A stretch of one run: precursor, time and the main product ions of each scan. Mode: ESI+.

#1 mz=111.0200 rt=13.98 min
98.007 ... 10%, 97.010 ... 47%, 89.002 ... 22%, 88.004 ... 100%, 87.004 ... 23%, 56.965 ... 4%

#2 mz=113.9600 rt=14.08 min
100.025 ... 5%, 100.006 ... 10%, 99.006 ... 18%, 91.001 ... 26%, 90.948 ... 12%, 90.001 ... 30%, 80.035 ... 21%, 72.937 ... 26%, 71.930 ... 7%, 71.029 ... 100%, 62.024 ... 5%, 55.935 ... 5%

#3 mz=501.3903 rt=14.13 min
501.392 ... 100%, 479.158 ... 2%, 433.113 ... 3%, 419.138 ... 3%, 363.079 ... 2%, 263.813 ... 2%, 124.087 ... 11%, 78.940 ... 1%, 59.050 ... 1%

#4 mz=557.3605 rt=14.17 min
422.346 ... 17%, 421.343 ... 100%, 404.317 ... 15%, 350.268 ... 6%, 137.023 ... 22%, 109.101 ... 4%, 95.086 ... 6%

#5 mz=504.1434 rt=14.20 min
461.090 ... 11%, 458.138 ... 6%, 445.128 ... 6%, 444.130 ... 25%, 444.079 ... 8%, 443.079 ... 100%, 435.111 ... 7%, 434.137 ... 9%, 421.134 ... 12%, 417.097 ... 21%, 416.130 ... 28%, 415.083 ... 10%, 399.089 ... 36%, 387.093 ... 7%

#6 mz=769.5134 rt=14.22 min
401.286 ... 8%, 400.283 ... 68%, 382.272 ... 9%, 327.212 ... 11%, 326.209 ... 100%, 314.208 ... 6%, 312.193 ... 7%, 298.178 ... 6%, 285.206 ... 5%, 231.136 ... 5%, 214.120 ... 4%, 201.113 ... 11%, 160.073 ... 4%, 106.063 ... 4%

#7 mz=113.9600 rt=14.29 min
100.006 ... 8%, 99.006 ... 14%, 91.001 ... 25%, 90.948 ... 9%, 90.001 ... 28%, 80.035 ... 17%, 72.937 ... 23%, 71.930 ... 5%, 71.029 ... 100%, 62.024 ... 4%

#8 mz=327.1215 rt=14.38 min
327.123 ... 96%, 297.076 ... 32%, 286.311 ... 13%, 279.067 ... 10%, 270.084 ... 9%, 227.071 ... 9%, 163.038 ... 8%, 100.069 ... 6%, 98.984 ... 7%, 83.049 ... 100%, 79.883 ... 6%

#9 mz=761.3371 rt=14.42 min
409.202 ... 7%, 400.283 ... 14%, 384.282 ... 22%, 383.276 ... 79%, 382.272 ... 83%, 298.179 ... 6%, 279.067 ... 8%, 270.085 ... 6%, 269.081 ... 100%, 219.102 ... 41%, 213.092 ... 6%, 179.035 ... 5%, 163.039 ... 28%, 123.044 ... 7%

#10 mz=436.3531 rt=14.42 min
312.128 ... 25%, 311.124 ... 32%, 256.067 ... 13%, 255.063 ... 30%, 151.075 ... 8%, 112.076 ... 4%, 59.061 ... 100%

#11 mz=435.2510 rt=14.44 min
435.250 ... 28%, 312.127 ... 9%, 311.125 ... 100%, 255.063 ... 88%, 59.061 ... 13%

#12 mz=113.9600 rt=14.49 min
100.025 ... 4%, 100.006 ... 9%, 99.006 ... 22%, 91.001 ... 30%, 90.948 ... 9%, 90.001 ... 32%, 80.035 ... 21%, 72.937 ... 25%, 71.930 ... 8%, 71.029 ... 100%, 62.024 ... 6%

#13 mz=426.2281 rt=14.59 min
302.101 ... 12%, 301.098 ... 52%, 300.095 ... 29%, 284.091 ... 15%, 283.087 ... 75%, 282.085 ... 56%, 281.081 ... 14%, 181.041 ... 30%, 180.038 ... 54%, 179.034 ... 33%, 154.023 ... 33%, 153.018 ... 23%, 70.074 ... 34%, 69.070 ... 100%

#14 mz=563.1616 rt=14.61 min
481.133 ... 29%, 480.142 ... 11%, 477.132 ... 18%, 476.128 ... 100%, 461.105 ... 11%, 329.121 ... 14%, 328.129 ... 5%

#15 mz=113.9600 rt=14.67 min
100.006 ... 10%, 99.006 ... 17%, 91.001 ... 25%, 90.948 ... 8%, 90.001 ... 27%, 81.996 ... 4%, 80.035 ... 19%, 72.937 ... 22%, 71.930 ... 4%, 71.029 ... 100%, 62.024 ... 4%

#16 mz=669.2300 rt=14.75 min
669.232 ... 38%, 549.177 ... 24%, 533.181 ... 9%, 491.137 ... 6%, 456.157 ... 20%, 441.134 ... 35%, 285.336 ... 8%, 105.034 ... 100%

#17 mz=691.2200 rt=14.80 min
661.201 ... 11%, 638.213 ... 22%, 637.207 ... 100%, 631.155 ... 5%, 607.161 ... 35%

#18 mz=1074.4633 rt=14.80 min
691.215 ... 18%, 661.204 ... 20%, 659.186 ... 5%, 638.208 ... 17%, 637.208 ... 100%, 631.160 ... 11%, 608.162 ... 5%, 607.159 ... 28%, 406.235 ... 23%

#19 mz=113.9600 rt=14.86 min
100.024 ... 5%, 100.006 ... 12%, 99.006 ... 25%, 96.081 ... 4%, 91.001 ... 28%, 90.948 ... 10%, 90.001 ... 35%, 80.035 ... 22%, 72.937 ... 25%, 71.930 ... 5%, 71.029 ... 100%, 62.024 ... 4%

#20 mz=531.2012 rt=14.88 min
338.146 ... 8%, 337.143 ... 82%, 251.092 ... 8%, 234.084 ... 8%, 233.081 ... 100%, 195.065 ... 51%, 177.054 ... 8%

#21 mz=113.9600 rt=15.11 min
100.006 ... 14%, 99.006 ... 18%, 91.001 ... 27%, 90.948 ... 7%, 90.001 ... 34%, 80.035 ... 19%, 72.937 ... 19%, 71.930 ... 4%, 71.029 ... 100%, 62.024 ... 4%, 59.061 ... 4%

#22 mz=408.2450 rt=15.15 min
352.183 ... 31%, 351.170 ... 17%, 351.116 ... 10%, 320.147 ... 13%, 319.144 ... 45%, 318.142 ... 29%, 317.138 ... 100%, 278.137 ... 11%, 277.133 ... 40%, 276.131 ... 29%, 275.128 ... 82%, 235.087 ... 10%, 234.084 ... 9%, 233.081 ... 32%

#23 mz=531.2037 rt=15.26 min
498.150 ... 5%, 497.148 ... 14%, 480.142 ... 17%, 479.138 ... 27%, 338.147 ... 8%, 337.143 ... 100%, 251.128 ... 5%, 234.084 ... 4%, 233.081 ... 98%, 195.065 ... 58%, 177.055 ... 6%

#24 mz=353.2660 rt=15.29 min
353.267 ... 100%, 253.786 ... 3%, 233.081 ... 4%, 230.140 ... 6%, 221.229 ... 3%, 219.223 ... 3%, 185.893 ... 3%, 91.055 ... 3%, 69.903 ... 3%

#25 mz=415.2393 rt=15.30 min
415.241 ... 6%, 369.231 ... 10%, 331.215 ... 42%, 314.209 ... 8%, 313.204 ... 100%, 295.194 ... 19%, 119.086 ... 89%

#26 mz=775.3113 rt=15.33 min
423.181 ... 24%, 367.119 ... 5%, 269.080 ... 26%, 220.106 ... 8%, 219.102 ... 100%, 163.039 ... 47%, 151.039 ... 5%, 133.028 ... 5%

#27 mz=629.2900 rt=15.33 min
312.231 ... 100%, 253.120 ... 12%, 199.099 ... 8%, 161.060 ... 19%, 145.065 ... 7%, 135.044 ... 6%, 121.065 ... 42%, 89.060 ... 11%

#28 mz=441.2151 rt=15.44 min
385.163 ... 6%, 318.141 ... 10%, 317.138 ... 100%, 275.127 ... 52%, 233.081 ... 8%

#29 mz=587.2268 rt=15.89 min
315.122 ... 40%, 285.111 ... 57%, 267.101 ... 22%, 207.065 ... 12%, 153.055 ... 68%, 121.065 ... 100%, 91.054 ... 7%

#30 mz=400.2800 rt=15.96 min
400.279 ... 100%, 363.821 ... 4%, 311.292 ... 12%, 199.074 ... 5%, 129.055 ... 4%, 101.096 ... 4%, 71.086 ... 6%, 57.070 ... 8%

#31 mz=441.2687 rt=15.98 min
399.255 ... 13%, 357.207 ... 9%, 318.142 ... 11%, 317.138 ... 100%, 275.127 ... 50%, 233.081 ... 17%, 95.049 ... 17%

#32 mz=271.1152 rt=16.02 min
271.115 ... 100%, 248.900 ... 5%, 230.139 ... 10%, 154.984 ... 8%, 148.087 ... 7%, 144.892 ... 6%, 127.111 ... 8%, 102.091 ... 9%, 60.045 ... 7%, 57.070 ... 18%

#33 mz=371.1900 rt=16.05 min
371.186 ... 20%, 354.179 ... 13%, 353.175 ... 100%, 325.180 ... 9%, 311.162 ... 4%, 311.125 ... 9%

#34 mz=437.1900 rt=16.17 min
437.193 ... 100%, 396.192 ... 9%, 395.189 ... 16%, 263.084 ... 2%, 153.830 ... 2%, 128.870 ... 2%, 67.008 ... 2%, 57.034 ... 1%

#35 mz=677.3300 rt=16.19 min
373.276 ... 6%, 314.670 ... 6%, 303.049 ... 29%, 299.018 ... 100%, 275.055 ... 75%, 271.023 ... 57%, 245.047 ... 7%, 244.032 ... 6%, 243.028 ... 90%, 229.051 ... 6%, 179.034 ... 7%, 153.018 ... 41%, 123.044 ... 8%, 81.070 ... 7%

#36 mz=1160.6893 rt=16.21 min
1051.686 ... 5%, 962.751 ... 6%, 542.340 ... 5%, 371.216 ... 19%, 343.223 ... 64%, 299.740 ... 5%, 272.149 ... 22%, 200.128 ... 52%, 187.237 ... 4%, 182.886 ... 4%, 172.133 ... 100%, 151.990 ... 5%, 144.102 ... 19%, 72.081 ... 26%

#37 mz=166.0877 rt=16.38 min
143.997 ... 4%, 124.087 ... 12%, 121.084 ... 5%, 120.981 ... 5%, 120.081 ... 100%, 102.970 ... 15%, 84.960 ... 63%

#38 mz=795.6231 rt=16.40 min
427.301 ... 12%, 426.298 ... 100%, 414.295 ... 8%, 393.317 ... 9%, 392.314 ... 69%, 188.068 ... 5%

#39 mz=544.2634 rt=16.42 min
431.248 ... 5%, 414.292 ... 5%, 414.242 ... 17%, 413.237 ... 100%, 360.291 ... 13%, 264.070 ... 13%, 210.993 ... 5%, 208.007 ... 9%, 183.982 ... 11%, 180.011 ... 7%, 165.972 ... 10%, 112.076 ... 5%, 55.935 ... 4%

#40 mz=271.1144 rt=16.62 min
271.115 ... 100%, 230.139 ... 5%, 202.237 ... 5%, 181.956 ... 5%, 180.094 ... 4%, 173.154 ... 5%, 154.985 ... 6%, 124.088 ... 4%

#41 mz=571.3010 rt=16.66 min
571.301 ... 59%, 443.217 ... 8%, 406.137 ... 10%, 380.118 ... 11%, 379.113 ... 100%, 361.102 ... 8%, 347.124 ... 17%, 339.121 ... 9%, 333.107 ... 5%, 319.091 ... 9%, 307.091 ... 8%, 62.982 ... 13%

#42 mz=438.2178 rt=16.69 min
310.158 ... 49%, 266.169 ... 15%, 159.969 ... 86%, 151.977 ... 13%, 141.959 ... 100%, 131.987 ... 13%, 129.971 ... 16%, 128.964 ... 10%, 113.976 ... 16%, 113.964 ... 63%, 90.948 ... 31%, 72.937 ... 31%, 71.930 ... 11%, 55.935 ... 28%

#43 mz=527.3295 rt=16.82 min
459.276 ... 4%, 344.295 ... 22%, 336.152 ... 8%, 335.149 ... 82%, 318.142 ... 10%, 317.138 ... 100%, 276.131 ... 8%, 275.128 ... 94%, 233.081 ... 19%, 69.070 ... 13%

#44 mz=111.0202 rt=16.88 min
98.007 ... 11%, 97.010 ... 50%, 89.002 ... 23%, 88.004 ... 100%, 87.004 ... 13%

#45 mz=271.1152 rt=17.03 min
271.115 ... 100%, 230.140 ... 7%, 191.997 ... 6%, 189.796 ... 5%, 157.909 ... 5%, 154.984 ... 5%, 143.078 ... 5%, 71.086 ... 6%, 69.070 ... 5%, 57.071 ... 6%

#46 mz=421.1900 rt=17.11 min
321.144 ... 6%, 288.166 ... 5%, 210.194 ... 4%, 189.801 ... 4%, 187.113 ... 8%, 179.034 ... 100%, 151.040 ... 5%, 90.977 ... 19%, 80.948 ... 5%, 69.070 ... 8%, 64.978 ... 5%

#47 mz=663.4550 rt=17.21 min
608.400 ... 9%, 607.391 ... 32%, 551.328 ... 31%, 501.378 ... 7%, 495.267 ... 100%, 440.296 ... 7%, 439.202 ... 56%, 383.140 ... 43%, 349.072 ... 9%, 327.078 ... 39%, 140.891 ... 7%, 84.936 ... 6%, 57.070 ... 26%, 52.012 ... 5%

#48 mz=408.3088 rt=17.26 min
266.172 ... 18%, 250.178 ... 63%, 236.162 ... 7%, 221.175 ... 19%, 206.152 ... 10%, 192.136 ... 10%, 178.120 ... 11%, 164.105 ... 14%, 150.089 ... 14%, 136.073 ... 9%, 122.058 ... 8%, 108.042 ... 9%, 94.026 ... 38%, 81.019 ... 100%

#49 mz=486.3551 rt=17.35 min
486.354 ... 100%, 388.322 ... 23%, 342.315 ... 8%, 113.987 ... 4%, 101.071 ... 4%, 90.977 ... 4%, 90.044 ... 4%, 51.057 ... 4%

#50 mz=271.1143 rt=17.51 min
271.115 ... 100%, 230.141 ... 7%, 135.003 ... 5%, 57.070 ... 5%

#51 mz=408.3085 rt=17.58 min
266.172 ... 8%, 250.178 ... 55%, 236.161 ... 7%, 221.175 ... 19%, 220.167 ... 6%, 206.151 ... 11%, 192.136 ... 7%, 178.120 ... 12%, 164.104 ... 10%, 150.089 ... 12%, 136.074 ... 8%, 108.042 ... 8%, 94.026 ... 34%, 81.019 ... 100%

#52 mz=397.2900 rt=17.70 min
397.291 ... 87%, 371.946 ... 4%, 184.888 ... 5%, 128.108 ... 4%, 120.081 ... 100%

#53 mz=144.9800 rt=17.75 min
121.966 ... 100%, 103.956 ... 10%, 85.040 ... 5%, 62.929 ... 16%

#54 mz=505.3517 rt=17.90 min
251.152 ... 4%, 251.128 ... 100%, 233.117 ... 12%, 209.117 ... 13%, 208.110 ... 5%, 181.086 ... 5%, 174.105 ... 4%, 141.055 ... 16%, 111.080 ... 5%

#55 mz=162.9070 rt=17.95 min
140.951 ... 10%, 139.027 ... 18%, 121.016 ... 21%, 117.980 ... 16%, 105.034 ... 44%, 84.960 ... 100%, 66.024 ... 10%

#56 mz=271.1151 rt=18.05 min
271.115 ... 100%, 230.138 ... 5%, 225.109 ... 5%, 171.012 ... 3%, 140.109 ... 4%, 135.004 ... 3%, 57.070 ... 6%, 56.990 ... 3%, 53.034 ... 3%

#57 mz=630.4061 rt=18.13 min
630.406 ... 30%, 595.360 ... 5%, 577.354 ... 5%, 378.270 ... 15%, 377.267 ... 100%, 359.255 ... 13%

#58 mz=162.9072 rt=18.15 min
141.937 ... 10%, 139.027 ... 48%, 122.072 ... 15%, 121.016 ... 38%, 117.070 ... 10%, 105.034 ... 46%, 102.970 ... 12%, 90.977 ... 21%, 84.960 ... 100%

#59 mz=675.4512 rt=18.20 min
675.452 ... 100%, 591.392 ... 5%, 541.100 ... 5%, 538.882 ... 6%, 521.315 ... 5%, 514.474 ... 6%, 507.534 ... 5%, 500.397 ... 5%, 453.253 ... 25%, 428.859 ... 5%, 332.168 ... 4%, 226.078 ... 5%, 92.903 ... 5%, 89.060 ... 5%

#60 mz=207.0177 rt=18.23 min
184.002 ... 8%, 166.098 ... 12%, 165.991 ... 4%, 165.113 ... 29%, 148.087 ... 9%, 143.997 ... 15%, 133.975 ... 34%, 125.986 ... 9%, 124.087 ... 5%, 115.964 ... 100%, 102.970 ... 9%, 84.960 ... 35%, 80.948 ... 9%

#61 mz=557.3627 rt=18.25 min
262.188 ... 14%, 261.185 ... 100%, 253.122 ... 19%, 241.122 ... 19%, 205.123 ... 24%, 193.123 ... 5%, 187.111 ... 5%, 158.965 ... 5%, 90.976 ... 11%, 80.948 ... 10%

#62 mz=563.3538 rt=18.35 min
563.355 ... 100%, 371.149 ... 19%, 251.127 ... 7%, 114.948 ... 3%, 76.038 ... 3%

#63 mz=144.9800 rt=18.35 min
144.982 ... 4%, 121.966 ... 100%, 103.956 ... 10%, 85.040 ... 6%, 62.930 ... 17%

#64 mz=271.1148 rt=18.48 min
271.115 ... 100%, 230.137 ... 5%, 225.110 ... 5%, 136.826 ... 4%, 135.003 ... 7%, 124.087 ... 5%, 84.113 ... 3%, 83.086 ... 3%

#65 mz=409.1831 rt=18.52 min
204.088 ... 21%, 172.116 ... 100%, 116.053 ... 63%, 89.042 ... 5%, 59.991 ... 13%, 57.070 ... 39%

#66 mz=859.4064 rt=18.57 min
571.195 ... 6%, 420.186 ... 5%, 419.185 ... 30%, 365.141 ... 4%, 363.121 ... 4%, 297.185 ... 5%, 241.121 ... 4%, 229.122 ... 12%, 217.050 ... 6%, 205.049 ... 10%, 179.034 ... 6%, 173.059 ... 5%, 153.018 ... 100%, 69.070 ... 12%

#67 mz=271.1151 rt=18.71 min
271.115 ... 100%, 231.124 ... 4%, 230.140 ... 4%, 174.095 ... 4%, 143.862 ... 3%, 135.003 ... 7%, 113.024 ... 3%, 83.086 ... 5%, 71.086 ... 5%, 71.019 ... 3%, 69.070 ... 4%, 65.090 ... 3%

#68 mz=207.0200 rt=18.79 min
190.098 ... 10%, 184.002 ... 11%, 166.098 ... 10%, 165.991 ... 5%, 165.113 ... 36%, 148.087 ... 8%, 143.997 ... 9%, 133.975 ... 36%, 124.087 ... 10%, 115.964 ... 100%, 84.960 ... 20%, 83.061 ... 4%, 80.948 ... 13%

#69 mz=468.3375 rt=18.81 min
468.338 ... 100%, 462.539 ... 2%, 366.276 ... 9%, 324.222 ... 14%, 309.203 ... 6%, 224.018 ... 3%, 184.888 ... 3%, 133.086 ... 3%, 133.032 ... 2%, 128.953 ... 3%, 108.891 ... 2%, 103.115 ... 2%, 89.060 ... 2%

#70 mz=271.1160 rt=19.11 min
271.115 ... 100%, 230.140 ... 6%, 225.110 ... 4%, 148.088 ... 4%, 135.003 ... 8%, 124.087 ... 4%, 104.028 ... 3%, 60.006 ... 3%, 57.070 ... 4%

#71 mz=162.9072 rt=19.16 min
139.027 ... 77%, 136.087 ... 19%, 121.076 ... 16%, 121.016 ... 100%, 105.034 ... 33%, 90.977 ... 70%, 84.960 ... 30%, 72.893 ... 15%

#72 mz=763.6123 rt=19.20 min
394.301 ... 13%, 393.298 ... 100%, 101.071 ... 17%, 59.061 ... 4%

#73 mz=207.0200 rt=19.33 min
190.098 ... 12%, 184.001 ... 14%, 166.097 ... 14%, 165.992 ... 10%, 165.114 ... 50%, 149.072 ... 4%, 148.087 ... 13%, 143.997 ... 5%, 133.975 ... 27%, 124.087 ... 14%, 115.964 ... 100%, 84.960 ... 6%, 83.061 ... 5%, 80.948 ... 8%

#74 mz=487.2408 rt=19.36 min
442.238 ... 14%, 441.235 ... 100%, 420.259 ... 6%, 419.253 ... 51%, 90.977 ... 12%

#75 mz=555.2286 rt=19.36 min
442.240 ... 13%, 441.235 ... 100%, 420.254 ... 5%, 419.254 ... 56%, 261.184 ... 6%, 89.060 ... 5%

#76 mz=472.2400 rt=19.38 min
431.211 ... 26%, 414.202 ... 16%, 413.199 ... 100%, 385.204 ... 34%, 383.188 ... 8%, 237.006 ... 8%, 219.031 ... 13%, 195.068 ... 11%, 181.052 ... 16%, 171.032 ... 13%, 169.016 ... 8%, 167.037 ... 13%, 157.016 ... 11%, 59.061 ... 8%

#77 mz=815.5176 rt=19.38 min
441.235 ... 21%, 420.257 ... 14%, 419.254 ... 100%, 184.073 ... 5%

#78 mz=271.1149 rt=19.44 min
271.115 ... 100%, 261.256 ... 3%, 249.879 ... 3%, 230.139 ... 4%, 148.087 ... 6%, 137.016 ... 3%, 135.003 ... 6%, 124.088 ... 6%, 101.017 ... 2%, 78.048 ... 2%, 78.016 ... 2%, 67.029 ... 2%

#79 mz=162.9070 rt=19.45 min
161.025 ... 14%, 139.027 ... 100%, 123.079 ... 16%, 122.072 ... 25%, 121.016 ... 82%, 105.034 ... 52%, 90.977 ... 91%

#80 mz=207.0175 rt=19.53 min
190.098 ... 13%, 184.001 ... 11%, 166.098 ... 12%, 165.991 ... 7%, 165.114 ... 36%, 148.087 ... 13%, 133.975 ... 28%, 124.087 ... 11%, 116.972 ... 4%, 115.964 ... 100%, 84.960 ... 10%, 80.948 ... 16%

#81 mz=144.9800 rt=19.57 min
144.982 ... 4%, 121.966 ... 100%, 103.956 ... 10%, 62.929 ... 16%

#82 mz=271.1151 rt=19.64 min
271.115 ... 100%, 230.141 ... 6%, 225.112 ... 9%, 173.209 ... 3%, 148.087 ... 4%, 135.003 ... 17%, 124.087 ... 4%, 79.997 ... 2%

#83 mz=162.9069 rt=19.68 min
159.195 ... 11%, 140.963 ... 12%, 139.027 ... 74%, 122.909 ... 11%, 121.016 ... 87%, 116.972 ... 11%, 105.033 ... 17%, 90.977 ... 100%, 84.960 ... 16%

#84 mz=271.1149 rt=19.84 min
271.115 ... 100%, 230.140 ... 5%, 225.110 ... 5%, 181.806 ... 3%, 148.087 ... 4%, 135.003 ... 17%, 124.087 ... 4%, 74.896 ... 2%, 73.925 ... 2%, 67.067 ... 2%

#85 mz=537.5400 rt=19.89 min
537.537 ... 6%, 299.305 ... 32%, 283.285 ... 4%, 282.278 ... 100%, 281.294 ... 32%, 90.976 ... 5%

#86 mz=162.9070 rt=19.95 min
139.027 ... 49%, 123.079 ... 17%, 122.071 ... 52%, 121.016 ... 69%, 116.972 ... 18%, 105.033 ... 17%, 90.977 ... 100%, 87.954 ... 9%

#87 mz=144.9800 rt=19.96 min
144.982 ... 4%, 121.966 ... 100%, 103.956 ... 10%, 62.929 ... 16%

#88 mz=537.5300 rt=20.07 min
299.305 ... 16%, 283.283 ... 11%, 282.278 ... 100%, 281.296 ... 24%

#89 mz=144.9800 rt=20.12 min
144.982 ... 4%, 121.966 ... 100%, 103.956 ... 10%, 62.929 ... 16%

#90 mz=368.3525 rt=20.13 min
368.351 ... 4%, 327.345 ... 4%, 326.342 ... 15%, 308.329 ... 5%, 283.319 ... 6%, 282.315 ... 100%, 200.969 ... 5%, 199.966 ... 46%, 184.888 ... 5%, 96.922 ... 6%, 90.977 ... 5%, 74.060 ... 5%

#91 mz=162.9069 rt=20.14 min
139.026 ... 50%, 123.079 ... 16%, 123.012 ... 10%, 122.084 ... 9%, 122.071 ... 44%, 121.017 ... 64%, 116.971 ... 9%, 114.956 ... 8%, 90.977 ... 100%

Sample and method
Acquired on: Q-Exactive plus
Study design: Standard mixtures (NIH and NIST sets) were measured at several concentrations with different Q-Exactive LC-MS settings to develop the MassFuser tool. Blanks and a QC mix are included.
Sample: dose: concentration level 1; run type: standard; method: MS1 resolution 17K, TOP8; material: NIH standard mixture
Title: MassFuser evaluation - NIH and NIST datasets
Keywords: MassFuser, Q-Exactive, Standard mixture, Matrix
